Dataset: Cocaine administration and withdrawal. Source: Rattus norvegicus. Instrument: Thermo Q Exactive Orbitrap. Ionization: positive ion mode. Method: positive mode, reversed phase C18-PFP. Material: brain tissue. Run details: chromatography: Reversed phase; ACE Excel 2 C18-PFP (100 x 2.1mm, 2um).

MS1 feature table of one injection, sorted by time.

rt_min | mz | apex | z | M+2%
5.38 | 464.3 | 5.5e4 | - | -
5.39 | 501.3 | 1.0e5 | - | -
5.39 | 522.3 | 9.8e4 | - | -
5.39 | 533.3 | 8.0e4 | - | -
5.39 | 497.3 | 7.5e4 | - | -
5.39 | 564.2 | 5.7e4 | 1 | -
5.39 | 228.3 | 5.0e4 | - | -
5.39 | 245.3 | 4.7e4 | - | -
5.39 | 237.1 | 4.3e4 | - | -
5.39 | 517.5 | 3.8e4 | - | -
5.39 | 532.6 | 3.6e4 | - | -
5.39 | 533.9 | 1.2e5 | - | -
5.39 | 244.3 | 8.5e4 | - | -
5.39 | 236.3 | 8.2e4 | - | -
5.39 | 535.2 | 6.8e4 | - | -
5.39 | 548.1 | 6.1e4 | - | -
5.39 | 254.0 | 4.7e4 | - | -
5.39 | 549.2 | 4.7e4 | - | -
5.39 | 471.0 | 4.1e4 | - | -
5.39 | 629.4 | 3.8e4 | - | -
5.40 | 96.3 | 8.3e4 | - | -
5.40 | 518.5 | 7.4e4 | 1 | -
5.40 | 614.0 | 3.6e4 | - | -
5.41 | 476.3 | 5.4e4 | - | -
5.41 | 537.4 | 3.9e4 | - | -
5.41 | 477.2 | 3.5e4 | - | -
5.41 | 630.3 | 3.4e4 | - | -
5.41 | 790.4 | 5.5e4 | - | -
5.41 | 367.6 | 4.9e4 | - | -
5.42 | 368.2 | 1.2e5 | - | -
5.42 | 636.3 | 1.2e5 | - | -
5.42 | 373.3 | 6.1e4 | - | -
5.43 | 494.3 | 1.3e5 | - | -
5.43 | 495.4 | 7.0e4 | - | -
5.43 | 516.4 | 4.9e4 | - | -
5.43 | 268.7 | 4.8e4 | - | -
5.43 | 612.0 | 4.1e4 | - | -
5.43 | 538.1 | 3.7e4 | 1 | -
5.43 | 316.1 | 6.8e4 | - | -
5.43 | 474.3 | 5.8e4 | - | -
5.43 | 319.2 | 3.7e4 | - | -
5.43 | 720.6 | 3.4e4 | - | -
5.43 | 604.3 | 3.3e4 | - | -
5.43 | 448.5 | 3.2e4 | - | -
5.44 | 714.3 | 1.1e5 | 1 | -
5.44 | 640.3 | 9.2e4 | - | -
5.44 | 318.1 | 9.1e4 | - | -
5.44 | 719.5 | 4.2e4 | - | -
5.45 | 678.4 | 1.0e5 | 1 | -
5.45 | 114.2 | 9.0e4 | - | -
5.45 | 722.5 | 6.3e4 | 1 | -
5.45 | 641.5 | 6.3e4 | - | -
5.45 | 586.3 | 5.1e4 | - | -
5.45 | 683.4 | 5.0e4 | 1 | -
5.45 | 639.5 | 4.9e4 | - | -
5.45 | 379.3 | 4.6e4 | - | -
5.45 | 103.2 | 4.3e4 | - | -
5.45 | 323.3 | 4.2e4 | - | -
5.45 | 766.4 | 4.2e4 | 1 | -
5.45 | 552.7 | 4.0e4 | - | -
5.45 | 360.1 | 3.5e4 | - | -
5.45 | 344.2 | 3.4e4 | - | -
5.45 | 674.4 | 3.4e4 | - | -
5.45 | 385.2 | 3.3e4 | - | -
5.45 | 680.4 | 3.1e4 | - | -
5.46 | 502.3 | 1.4e5 | 1 | -
5.46 | 544.4 | 1.4e5 | 1 | -
5.46 | 634.4 | 1.1e5 | 1 | -
5.46 | 590.4 | 9.8e4 | 1 | 29
5.46 | 546.4 | 9.6e4 | 1 | -
5.46 | 689.4 | 5.7e4 | - | -
5.46 | 283.2 | 5.3e4 | - | -
5.46 | 551.5 | 4.9e4 | - | -
5.46 | 498.3 | 4.1e4 | - | -
5.46 | 459.4 | 3.9e4 | - | -
5.46 | 415.4 | 3.9e4 | - | -
5.46 | 317.3 | 3.5e4 | - | -
5.46 | 515.6 | 3.1e4 | - | -
5.46 | 458.3 | 7.9e4 | - | -
5.46 | 414.3 | 6.6e4 | - | -
5.46 | 463.4 | 6.3e4 | - | -
5.46 | 419.4 | 4.0e4 | - | -
5.46 | 278.1 | 3.3e4 | - | -
5.46 | 626.1 | 3.2e4 | - | -
5.47 | 542.4 | 9.9e4 | - | -
5.47 | 568.5 | 3.1e4 | - | -
5.48 | 500.4 | 1.0e5 | - | -
5.48 | 377.4 | 5.5e4 | - | -
5.48 | 906.7 | 4.1e4 | - | -
5.48 | 566.3 | 6.7e4 | - | -
5.48 | 288.3 | 6.0e4 | - | -
5.48 | 273.2 | 4.7e4 | - | -
5.48 | 289.1 | 4.5e4 | - | -
5.48 | 567.3 | 4.5e4 | - | -
5.48 | 563.4 | 3.5e4 | - | -
5.48 | 284.3 | 3.3e4 | - | -
5.48 | 532.3 | 3.3e4 | - | -
5.49 | 605.6 | 1.1e5 | - | -
5.49 | 280.3 | 8.7e4 | - | -
5.49 | 281.3 | 7.3e4 | - | -
5.49 | 569.2 | 6.9e4 | 1 | -
5.49 | 272.3 | 6.2e4 | - | -
5.49 | 620.3 | 4.6e4 | - | -
5.49 | 279.6 | 4.4e4 | - | -
5.49 | 573.5 | 4.0e4 | - | -
5.49 | 621.2 | 3.7e4 | - | -
5.50 | 536.3 | 5.2e4 | - | -
5.50 | 607.4 | 5.2e4 | - | -
5.50 | 511.4 | 3.3e4 | - | -
5.50 | 469.3 | 3.2e4 | - | -
5.50 | 375.4 | 1.4e5 | 1 | -
5.50 | 812.0 | 4.3e4 | - | -
5.50 | 353.3 | 4.3e4 | - | -
5.52 | 546.6 | 3.5e4 | 1 | -
5.52 | 468.3 | 3.1e4 | - | -
5.53 | 333.2 | 5.3e4 | - | -
5.53 | 685.6 | 3.7e4 | - | -
5.53 | 449.3 | 3.3e4 | - | -
5.54 | 332.1 | 1.0e5 | - | -
5.54 | 351.3 | 1.0e5 | 1 | -
5.54 | 664.4 | 8.9e4 | - | -
5.54 | 679.5 | 7.7e4 | - | -
5.54 | 678.6 | 4.9e4 | - | -
5.54 | 329.3 | 4.8e4 | - | -
5.54 | 556.3 | 3.6e4 | - | -
5.54 | 512.4 | 3.2e4 | - | -
5.55 | 496.4 | 1.4e5 | 1 | -
5.55 | 420.2 | 9.3e4 | 1 | -
5.55 | 425.4 | 5.0e4 | - | -
5.55 | 518.4 | 4.5e4 | - | -
5.55 | 268.6 | 4.4e4 | - | -
5.55 | 356.3 | 3.8e4 | - | -
5.55 | 479.6 | 3.4e4 | - | -
5.55 | 663.4 | 8.1e4 | - | -
5.55 | 315.1 | 6.3e4 | - | -
5.55 | 297.3 | 4.5e4 | - | -
5.55 | 292.2 | 4.5e4 | - | -
5.55 | 256.3 | 3.3e4 | - | -
5.56 | 680.2 | 1.1e5 | 1 | -
5.56 | 330.2 | 7.2e4 | - | -
5.56 | 779.5 | 6.5e4 | - | -
5.56 | 778.5 | 5.1e4 | - | -
5.56 | 380.3 | 3.7e4 | - | -
5.56 | 336.3 | 3.2e4 | - | -
5.56 | 379.3 | 8.6e4 | - | -
5.56 | 449.7 | 4.7e4 | - | -
5.56 | 665.4 | 3.5e4 | - | -
5.56 | 269.2 | 3.4e4 | - | -
5.56 | 551.3 | 3.4e4 | - | -
5.56 | 442.2 | 3.3e4 | - | -
5.56 | 612.3 | 3.3e4 | - | -
5.57 | 706.4 | 3.8e4 | - | -
5.57 | 846.5 | 3.7e4 | - | -
5.57 | 686.6 | 3.2e4 | - | -
5.57 | 572.2 | 3.1e4 | - | -
5.58 | 325.3 | 1.1e5 | 1 | -
5.58 | 636.2 | 1.0e5 | - | -
5.58 | 959.2 | 9.1e4 | 1 | 21
5.58 | 308.5 | 8.6e4 | - | -
5.58 | 638.3 | 8.5e4 | - | -
5.58 | 303.3 | 7.8e4 | - | -
5.58 | 637.3 | 7.2e4 | - | -
5.58 | 316.2 | 5.3e4 | - | -
5.58 | 270.4 | 4.5e4 | - | -
5.58 | 692.1 | 3.9e4 | - | -
5.59 | 576.6 | 1.4e5 | - | -
5.59 | 677.6 | 6.5e4 | - | -
5.59 | 355.2 | 6.0e4 | - | -
5.59 | 317.2 | 5.3e4 | - | -
5.59 | 641.3 | 4.4e4 | - | -
5.59 | 693.1 | 3.6e4 | - | -
5.59 | 694.4 | 3.4e4 | - | -
5.59 | 730.7 | 3.7e4 | - | -
5.60 | 427.4 | 1.3e5 | 1 | -
5.60 | 614.2 | 4.7e4 | - | -
5.60 | 335.3 | 4.3e4 | - | -
5.60 | 613.3 | 4.0e4 | - | -
5.60 | 364.2 | 3.6e4 | - | -
5.60 | 274.5 | 3.2e4 | - | -
5.60 | 334.1 | 3.2e4 | - | -
5.61 | 296.2 | 1.2e5 | - | -
5.61 | 301.2 | 8.2e4 | - | -
5.61 | 333.2 | 6.6e4 | - | -
5.61 | 279.2 | 5.1e4 | - | -
5.61 | 297.2 | 4.5e4 | - | -
5.61 | 160.4 | 3.5e4 | - | -
5.61 | 295.4 | 3.3e4 | - | -
5.61 | 624.3 | 5.3e4 | - | -
5.61 | 639.3 | 4.7e4 | - | -
5.61 | 521.7 | 4.4e4 | - | -
5.61 | 604.4 | 4.3e4 | - | -
5.61 | 623.2 | 3.2e4 | - | -
5.61 | 313.2 | 3.1e4 | - | -
5.62 | 282.5 | 5.9e4 | - | -
5.62 | 360.1 | 5.3e4 | - | -
5.62 | 621.7 | 3.8e4 | - | -
5.63 | 96.9 | 1.1e5 | - | -
5.63 | 455.7 | 8.3e4 | - | -
5.63 | 461.4 | 7.7e4 | 1 | -
5.63 | 114.2 | 6.1e4 | - | -
